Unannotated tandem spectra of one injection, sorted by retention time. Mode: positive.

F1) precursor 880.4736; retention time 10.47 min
[184.073,2]
[283.995,2]
[286.985,3]
[303.986,5]
[305.980,100]
[306.979,16]
[307.977,5]
[502.328,4]
[575.504,7]
[576.492,2]
[878.493,3]
[880.478,50]

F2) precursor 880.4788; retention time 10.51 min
[184.075,4]
[303.986,5]
[305.980,100]
[306.982,13]
[307.980,6]
[502.325,3]
[575.503,5]
[576.510,4]
[880.478,41]

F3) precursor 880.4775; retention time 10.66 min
[104.108,3]
[286.998,3]
[303.984,8]
[305.980,100]
[306.981,18]
[307.981,4]
[575.505,3]
[576.506,2]
[877.683,2]
[878.493,4]
[878.679,2]
[880.474,52]

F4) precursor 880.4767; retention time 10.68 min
[104.108,5]
[303.988,4]
[305.980,100]
[306.981,20]
[307.986,6]
[575.507,5]
[576.503,3]
[624.237,2]
[876.679,3]
[877.727,3]
[878.475,3]
[880.475,56]

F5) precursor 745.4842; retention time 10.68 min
[95.083,6]
[133.101,10]
[148.997,100]
[167.007,11]
[184.072,37]
[239.234,7]
[263.234,8]
[465.240,12]
[467.254,7]
[573.486,33]
[574.487,9]
[575.504,9]
[597.491,28]
[598.486,12]
[599.462,7]
[599.501,14]
[600.502,8]
[601.515,20]
[602.512,6]
[603.520,6]
[619.470,55]
[620.472,22]
[621.489,15]
[622.484,7]
[623.458,9]
[623.509,11]
[743.459,12]
[745.477,79]

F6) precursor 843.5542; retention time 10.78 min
[184.073,4]
[417.252,4]
[475.285,8]
[533.328,7]
[591.369,4]
[597.482,6]
[662.632,4]
[707.458,5]
[721.491,6]
[765.489,3]
[780.554,13]
[781.558,3]
[823.550,3]
[840.642,4]
[843.558,100]

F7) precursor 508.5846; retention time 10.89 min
[506.534,22]
[508.582,100]

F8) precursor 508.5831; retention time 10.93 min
[506.532,26]
[508.583,100]

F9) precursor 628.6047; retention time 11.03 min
[121.065,88]
[122.070,9]
[138.090,63]
[625.029,6]
[628.604,100]

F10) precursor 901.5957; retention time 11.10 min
[87.045,5]
[157.122,3]
[283.999,2]
[319.207,3]
[475.286,5]
[533.331,4]
[591.370,3]
[649.399,6]
[707.458,6]
[708.454,3]
[765.513,4]
[766.488,2]
[897.682,14]
[898.680,10]
[899.121,3]
[899.634,6]
[901.597,100]

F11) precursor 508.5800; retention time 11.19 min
[226.216,5]
[254.250,20]
[282.279,20]
[506.531,15]
[508.581,100]

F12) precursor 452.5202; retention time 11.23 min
[116.971,5]
[187.037,14]
[452.518,100]

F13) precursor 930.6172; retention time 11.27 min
[87.044,5]
[115.083,4]
[146.979,4]
[157.120,4]
[184.073,25]
[200.119,8]
[215.144,3]
[533.335,8]
[591.370,5]
[599.501,3]
[653.473,6]
[707.456,4]
[721.460,3]
[758.577,5]
[759.573,8]
[765.486,4]
[766.510,3]
[767.466,4]
[781.551,4]
[823.544,4]
[881.480,4]
[881.572,5]
[928.135,6]
[928.638,7]
[930.617,100]

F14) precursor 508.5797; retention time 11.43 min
[506.565,5]
[508.580,100]

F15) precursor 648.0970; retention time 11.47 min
[423.287,5]
[438.299,5]
[467.308,6]
[632.081,6]
[632.414,5]
[645.547,10]
[646.532,8]
[648.103,100]

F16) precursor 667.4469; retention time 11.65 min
[311.299,6]
[394.239,6]
[423.256,6]
[481.307,8]
[505.335,8]
[539.846,6]
[621.421,7]
[649.414,6]
[651.441,10]
[651.770,10]
[667.445,100]

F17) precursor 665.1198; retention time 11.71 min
[258.166,75]
[322.702,51]
[394.244,100]
[438.288,61]
[467.304,63]
[475.289,57]
[494.559,46]
[533.327,58]
[651.764,45]

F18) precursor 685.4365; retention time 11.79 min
[683.438,2]
[685.434,100]

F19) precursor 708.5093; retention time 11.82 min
[148.995,7]
[439.204,6]
[495.269,52]
[496.271,23]
[551.329,74]
[552.333,23]
[607.389,100]
[608.389,51]
[609.398,6]
[663.454,86]
[664.456,39]
[665.456,11]
[705.791,11]

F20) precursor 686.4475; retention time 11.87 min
[423.256,5]
[452.288,3]
[475.285,6]
[670.789,3]
[671.110,3]
[686.451,100]

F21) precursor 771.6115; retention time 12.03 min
[184.073,4]
[195.003,6]
[195.099,8]
[239.236,3]
[489.353,6]
[493.393,3]
[515.368,9]
[577.517,4]
[599.508,3]
[769.475,7]
[771.610,100]

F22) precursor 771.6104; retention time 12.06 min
[109.103,2]
[184.072,2]
[194.999,4]
[195.099,9]
[467.375,2]
[489.355,6]
[490.356,2]
[493.395,3]
[515.373,9]
[516.375,2]
[577.525,3]
[578.519,3]
[599.497,4]
[600.499,3]
[768.473,2]
[769.476,5]
[771.611,100]

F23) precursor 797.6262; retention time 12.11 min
[109.100,1]
[195.098,4]
[493.384,5]
[494.393,3]
[515.367,15]
[516.371,6]
[603.535,4]
[604.530,2]
[625.524,4]
[626.513,2]
[797.626,100]

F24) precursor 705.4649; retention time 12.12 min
[423.272,6]
[481.305,16]
[690.138,8]
[705.464,100]

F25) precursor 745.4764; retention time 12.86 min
[148.993,8]
[170.979,8]
[301.210,7]
[325.208,8]
[467.254,11]
[489.234,11]
[601.531,5]
[623.503,6]
[743.465,18]
[745.477,100]

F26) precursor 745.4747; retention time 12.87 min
[148.995,6]
[170.977,6]
[301.209,5]
[325.212,5]
[465.227,5]
[467.248,9]
[489.240,17]
[623.503,4]
[743.461,18]
[745.476,100]

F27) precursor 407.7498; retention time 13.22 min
[86.098,43]
[124.998,75]
[130.999,18]
[140.984,17]
[143.001,14]
[154.998,18]
[157.015,16]
[163.016,100]
[169.013,16]
[171.029,13]
[174.990,62]
[176.987,21]
[181.027,19]
[184.073,90]
[189.006,60]
[191.000,19]
[199.000,16]
[199.027,15]
[201.007,14]
[239.055,15]
[240.092,16]
[333.149,32]
[334.166,24]
[335.166,65]
[336.167,27]
[337.207,14]
[352.174,14]
[353.181,17]

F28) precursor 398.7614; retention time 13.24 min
[86.095,5]
[115.963,9]
[116.972,3]
[117.961,3]
[125.000,8]
[131.979,2]
[133.969,5]
[149.984,3]
[163.014,9]
[181.023,4]
[184.073,4]
[283.259,2]
[313.205,8]
[319.193,21]
[320.197,5]
[331.214,14]
[332.218,4]
[337.141,3]
[337.205,100]
[338.211,16]
[339.210,4]
[355.216,13]
[356.217,3]
[373.962,3]
[393.967,2]

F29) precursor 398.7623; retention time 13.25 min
[86.095,4]
[115.963,13]
[116.972,10]
[117.961,3]
[124.999,7]
[133.971,13]
[158.929,2]
[163.015,12]
[181.024,2]
[184.075,9]
[198.968,4]
[216.978,6]
[295.197,2]
[311.945,3]
[313.209,6]
[319.192,15]
[320.201,5]
[331.214,14]
[331.955,3]
[337.204,100]
[338.207,24]
[341.201,3]
[355.186,3]
[355.215,21]
[356.217,2]
[373.965,4]
[393.965,3]
[395.966,3]

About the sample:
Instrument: maXis
Run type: blank
Method: C18 RP-UHPLC positive maXis
Dataset: GFOP - Food - Plate16 fruit/veg
Keywords: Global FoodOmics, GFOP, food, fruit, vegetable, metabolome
